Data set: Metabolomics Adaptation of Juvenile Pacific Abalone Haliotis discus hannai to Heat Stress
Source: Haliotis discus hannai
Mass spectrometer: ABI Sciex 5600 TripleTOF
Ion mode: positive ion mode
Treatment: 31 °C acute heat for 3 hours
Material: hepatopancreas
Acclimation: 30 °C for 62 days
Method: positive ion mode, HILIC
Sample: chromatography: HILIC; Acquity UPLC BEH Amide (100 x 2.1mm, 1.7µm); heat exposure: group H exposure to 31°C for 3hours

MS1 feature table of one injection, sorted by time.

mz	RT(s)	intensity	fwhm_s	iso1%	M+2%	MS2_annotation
319.165	219	6.5e5	3	16	2
246.169	220	2.0e6	3	11	1
621.301	221	2.5e5	3	29	7
361.273	221	2.3e5	3	23	-
127.096	221	9.2e4	15	-	-
638.327	221	5.7e4	3	34	8
603.289	221	5.4e4	3	39	-
329.079	222	1.1e5	3	10	-
482.126	222	9.6e4	3	17	15
635.170	222	5.3e4	3	24	27
154.052	222	1.7e6	3	4	-
307.098	222	2.9e5	3	9	-
200.046	222	2.8e5	3	9	33	Fenclonine, C9H10ClNO2 [M+H]+
353.091	222	1.1e5	3	15	35
176.034	222	1.0e5	4	5	6
150.076	222	6.6e4	5	6	-
651.135	222	5.8e4	3	22	-
280.142	222	4.7e4	4	-	-	C17H18N3O+
544.264	222	2.9e4	3	25	-
192.008	222	2.8e4	4	5	11
372.237	223	1.2e5	3	21	-
359.257	223	5.4e4	3	26	-	C23H35O3+
619.287	224	5.1e4	3	42	-
472.285	224	3.0e4	3	25	-
168.068	225	4.8e4	3	5	-
160.096	226	1.9e5	4	7	-	C7H14NO3+
112.050	227	6.3e4	4	5	-
487.177	227	5.4e4	3	19	-
244.092	227	4.7e4	4	11	-
325.758	227	3.2e4	4	46	-
266.074	227	2.9e4	4	-	-
621.302	228	8.8e4	3	27	7
603.291	228	7.5e4	3	28	-
573.358	228	3.8e4	3	30	6
146.116	229	6.8e4	3	7	-
300.180	229	3.5e4	3	-	-	C15H26NO5+
302.197	231	7.0e4	5	16	2	C15H28NO5+
227.175	232	1.1e5	27	12	-	C12H23N2O2+
215.174	234	3.8e4	27	-	-
266.671	235	3.3e4	4	-	-
336.740	235	2.7e5	4	32	-
184.063	237	5.6e4	3	7	-
583.219	237	3.0e4	3	27	6
120.080	238	3.4e5	4	7	-
264.125	238	7.6e4	4	14	-
103.053	238	2.8e4	4	-	-
166.086	238	1.5e5	3	-	-
188.069	238	1.0e5	4	11	-
232.154	241	7.0e5	5	11	1
132.101	243	3.4e5	4	5	-
160.096	243	9.2e4	3	8	-	C7H14NO3+
155.080	243	2.9e4	3	-	-
260.051	244	3.9e4	4	9	7
244.079	245	5.9e5	3	7	1
204.086	245	1.5e5	4	12	2
86.096	245	1.3e5	4	5	-
222.096	245	1.3e5	3	8	2
186.075	245	6.9e4	4	8	-
465.167	245	4.2e4	3	22	5
306.079	246	1.8e5	4	10	2
168.064	246	2.8e4	4	9	-
152.056	246	3.0e5	4	5	-
284.098	246	1.9e5	4	11	-	C10H14N5O5+
589.170	246	5.0e4	3	25	5
322.053	246	4.4e4	5	13	9
158.117	247	1.7e6	3	6	-
287.206	247	7.4e4	3	15	2
315.226	247	2.9e4	3	18	-
252.654	248	5.6e4	3	29	-
104.107	250	1.4e6	3	5	-
140.036	250	1.8e5	3	-	-
221.186	251	3.2e5	2	11	-
132.100	251	1.6e5	4	8	-
249.179	251	8.8e4	3	-	-
247.175	251	2.9e4	4	-	-
144.101	252	1.1e5	9	7	-
118.086	253	1.6e7	6	5	-
235.166	253	9.0e6	5	9	1
352.243	253	1.4e6	4	18	2
469.322	253	8.4e5	4	25	5
586.399	253	2.6e5	4	32	-
117.729	253	3.4e4	6	-	-
820.558	253	2.9e4	5	-	-
937.637	253	2.9e4	4	47	-
703.478	254	9.2e4	4	36	11
261.180	255	5.7e4	9	-	-	C12H25N2O4+
254.139	256	4.1e4	8	-	-
254.137	256	3.8e4	6	46	-
429.756	256	3.3e4	4	41	-
195.598	256	3.2e4	4	18	-
257.146	257	3.5e5	12	-	-
491.302	257	1.1e5	7	27	5
86.095	257	5.4e4	4	7	-
371.216	257	5.4e4	4	-	-
374.223	257	5.0e4	6	21	3
273.120	257	4.2e4	8	16	7
312.679	257	3.9e4	4	4	-
156.041	257	4.3e4	10	4	10
216.053	258	3.9e4	7	-	-
258.148	259	4.6e4	9	-	-
